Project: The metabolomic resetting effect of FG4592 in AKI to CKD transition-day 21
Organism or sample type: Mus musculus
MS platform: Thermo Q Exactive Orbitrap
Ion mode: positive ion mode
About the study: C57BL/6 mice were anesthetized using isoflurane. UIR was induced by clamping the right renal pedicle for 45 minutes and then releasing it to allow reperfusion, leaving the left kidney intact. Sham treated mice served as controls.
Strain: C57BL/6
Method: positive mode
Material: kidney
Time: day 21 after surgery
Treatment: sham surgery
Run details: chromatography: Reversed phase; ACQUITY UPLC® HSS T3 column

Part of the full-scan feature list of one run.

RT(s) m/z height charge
187 294.2 2.0e6 -
187 202.2 9.1e5 1
187 221.1 5.1e5 -
187 83.1 4.9e5 -
187 268.1 2.7e5 -
187 173.1 2.6e5 -
187 211.1 2.6e5 -
187 112.1 2.6e5 -
187 115.1 2.5e5 -
187 303.1 2.3e5 -
187 196.1 1.9e5 -
189 102.1 1.8e6 -
189 102.1 1.2e6 -
189 156.0 1.2e6 1
189 143.0 1.1e6 -
189 133.1 8.6e5 -
189 187.1 3.2e5 -
190 264.1 3.1e6 1
190 127.1 8.6e5 -
190 221.2 2.7e5 -
190 196.1 2.5e5 -
190 167.1 2.3e5 -
190 100.1 2.3e5 -
190 217.2 2.2e5 -
190 164.1 1.9e5 -
192 144.1 1.2e6 -
192 126.1 1.1e6 1
192 246.1 7.4e5 -
192 115.0 6.1e5 -
192 140.1 4.6e5 -
192 237.1 4.3e5 -
192 154.0 3.4e5 -
192 154.0 2.8e5 -
192 172.2 2.1e5 -
193 294.2 1.3e6 -
193 199.2 9.0e5 1
193 130.1 8.4e5 1
193 182.1 6.1e5 -
193 152.1 3.9e5 -
193 128.1 3.5e5 -
193 167.1 2.6e5 -
193 163.0 1.9e5 -
195 145.0 2.4e6 -
195 116.1 1.4e6 1
195 160.0 9.5e5 -
195 158.1 5.3e5 -
195 249.1 3.6e5 -
195 110.1 3.3e5 -
195 187.1 2.8e5 -
195 170.1 1.9e5 -
196 205.1 2.6e6 -
196 276.1 2.0e6 1
196 159.0 2.0e6 -
196 171.1 2.0e6 1
196 142.0 1.1e6 1
196 224.1 1.1e6 1
196 206.0 7.2e5 -
196 114.1 7.1e5 -
196 138.1 5.6e5 -
196 107.1 4.8e5 -
196 99.0 3.2e5 -
196 121.1 2.8e5 -
196 148.1 2.2e5 -
196 147.1 1.9e5 -
196 188.1 1.9e5 -
196 84.1 1.8e5 -
196 214.1 1.8e5 -
196 156.1 1.8e5 -
198 127.0 2.1e6 -
198 183.0 1.0e6 -
198 160.0 8.8e5 -
198 166.1 5.7e5 -
198 153.1 3.6e5 -
198 168.1 2.4e5 -
198 172.1 1.8e5 -
199 140.0 3.5e5 -
199 98.1 2.5e5 -
199 179.1 1.9e5 -
201 126.1 9.2e5 -
201 160.1 4.8e5 -
201 137.1 4.0e5 -
201 140.1 3.4e5 -
201 206.1 3.3e5 -
202 145.0 2.5e6 -
202 224.1 1.1e6 -
202 158.1 4.2e5 -
202 131.1 3.5e5 -
202 204.1 2.2e5 -
204 145.1 2.3e6 -
204 182.1 1.9e6 1
204 102.1 1.2e6 -
204 168.1 2.2e5 -
204 103.0 1.9e5 -
205 130.1 7.4e5 1
205 132.0 5.9e5 -
205 169.1 3.2e5 -
205 135.0 1.9e5 -
206 245.1 1.2e6 -
206 83.1 3.9e5 -
206 345.0 2.0e5 -
206 133.0 1.8e5 -
208 153.0 8.1e5 -
208 121.1 2.7e5 -
208 98.1 2.4e5 -
208 167.1 2.4e5 -
208 211.1 2.3e5 -
208 166.1 1.9e5 -
209 127.0 2.4e6 -
209 102.1 1.7e6 1
209 142.1 2.8e5 -
211 160.0 8.9e5 1
211 115.0 5.6e5 -
211 153.1 5.2e5 -
211 327.0 4.0e5 -
211 140.1 3.6e5 -
211 154.1 2.3e5 -
211 179.1 2.0e5 -
211 148.1 1.9e5 -
212 171.1 2.0e6 -
212 156.0 1.0e6 -
212 144.1 1.0e6 1
212 155.0 8.4e5 -
212 224.1 8.2e5 -
212 119.1 4.1e5 -
212 154.0 3.9e5 -
212 222.1 3.4e5 -
212 187.1 3.2e5 -
212 120.1 3.1e5 -
212 478.1 3.1e5 1
212 125.1 2.9e5 -
212 158.0 2.4e5 -
212 84.1 2.1e5 -
212 170.1 2.1e5 -
212 194.1 2.0e5 -
214 104.1 1.2e6 -
214 128.1 1.2e6 1
214 126.1 8.9e5 -
214 199.2 8.5e5 -
214 129.1 6.0e5 -
214 237.2 4.4e5 -
214 213.1 3.7e5 -
214 115.1 2.6e5 -
214 217.2 2.4e5 -
214 141.1 1.9e5 -
215 153.1 5.3e5 -
215 121.1 2.9e5 -
215 156.1 2.5e5 -
217 137.1 6.6e5 -
217 249.1 3.1e5 -
217 460.2 3.0e5 -
217 120.1 2.9e5 -
217 154.1 2.8e5 -
217 156.1 2.1e5 -
218 123.1 2.6e6 -
218 102.1 1.6e6 -
218 147.0 1.6e6 1
218 119.0 1.2e6 -
218 137.1 6.4e5 -
218 221.1 5.2e5 -
218 121.1 3.9e5 -
218 140.0 2.8e5 -
218 100.1 2.4e5 -
220 127.0 2.1e6 -
220 153.0 6.5e5 -
220 119.1 5.4e5 -
220 87.1 5.0e5 -
220 88.1 3.9e5 -
220 140.1 3.6e5 -
220 213.1 3.3e5 -
220 139.0 3.1e5 -
220 99.0 2.9e5 -
220 411.3 2.1e5 -
221 144.1 9.4e5 -
221 160.0 9.4e5 -
221 143.0 8.8e5 -
221 99.1 4.3e5 -
221 137.1 4.1e5 -
221 153.1 3.8e5 -
221 179.1 2.1e5 -
221 193.1 2.0e5 -
221 163.0 1.8e5 -
223 205.1 2.5e6 1
223 127.0 2.1e6 -
223 113.0 1.7e6 -
223 128.1 1.4e6 -
223 160.0 8.6e5 -
223 166.1 5.4e5 -
223 160.1 4.5e5 -
223 83.1 4.5e5 -
223 190.0 4.2e5 -
223 140.1 3.9e5 -
223 193.1 2.0e5 -
224 102.1 1.8e6 -
224 183.0 1.2e6 1
224 126.1 9.7e5 -
224 158.1 4.8e5 1
224 112.1 2.5e5 -
224 248.1 2.0e5 -
226 113.0 1.6e6 -
226 132.0 5.9e5 -
